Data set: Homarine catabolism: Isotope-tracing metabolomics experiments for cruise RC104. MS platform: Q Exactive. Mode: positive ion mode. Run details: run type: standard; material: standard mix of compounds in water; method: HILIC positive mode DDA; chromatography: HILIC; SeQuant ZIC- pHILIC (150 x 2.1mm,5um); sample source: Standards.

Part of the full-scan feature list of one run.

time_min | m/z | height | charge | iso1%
22.22 | 345.916 | 8.1e3 | - | -
22.22 | 114.956 | 7.8e3 | - | -
22.22 | 98.985 | 7.4e3 | - | -
22.24 | 121.973 | 9.4e3 | - | -
22.24 | 98.080 | 7.5e3 | - | -
22.24 | 254.966 | 7.0e3 | - | -
22.27 | 260.912 | 9.9e3 | - | -
22.27 | 146.081 | 7.8e3 | - | -
22.29 | 90.111 | 7.9e3 | - | -
22.29 | 223.050 | 6.9e3 | - | -
22.31 | 211.108 | 7.9e3 | - | -
22.31 | 206.102 | 7.5e3 | - | -
22.31 | 161.107 | 7.5e3 | - | -
22.31 | 536.165 | 6.6e3 | - | -
22.31 | 225.984 | 6.5e3 | - | -
22.34 | 156.983 | 1.5e4 | - | -
22.34 | 264.934 | 8.8e3 | - | -
22.34 | 327.944 | 6.9e3 | - | -
22.36 | 339.345 | 8.7e3 | - | -
22.36 | 142.996 | 7.1e3 | - | -
22.36 | 289.958 | 6.6e3 | - | -
22.40 | 436.342 | 1.0e4 | - | -
22.40 | 144.102 | 6.9e3 | - | -
22.43 | 337.940 | 9.8e3 | - | -
22.43 | 317.953 | 9.7e3 | - | -
22.43 | 172.958 | 7.9e3 | - | -
22.45 | 362.927 | 6.9e3 | - | -
22.48 | 83.086 | 7.1e3 | - | -
22.50 | 239.976 | 1.9e4 | - | -
22.52 | 198.009 | 2.0e4 | - | -
22.52 | 275.940 | 7.1e3 | - | -
22.52 | 215.961 | 6.6e3 | - | -
22.55 | 214.936 | 7.9e3 | - | -
22.55 | 98.080 | 7.7e3 | - | -
22.55 | 318.988 | 7.5e3 | - | -
22.55 | 145.028 | 7.0e3 | - | -
22.56 | 496.917 | 9.3e3 | - | -
22.56 | 303.959 | 8.6e3 | - | -
22.61 | 177.055 | 1.6e4 | - | -
22.61 | 301.952 | 6.6e3 | - | -
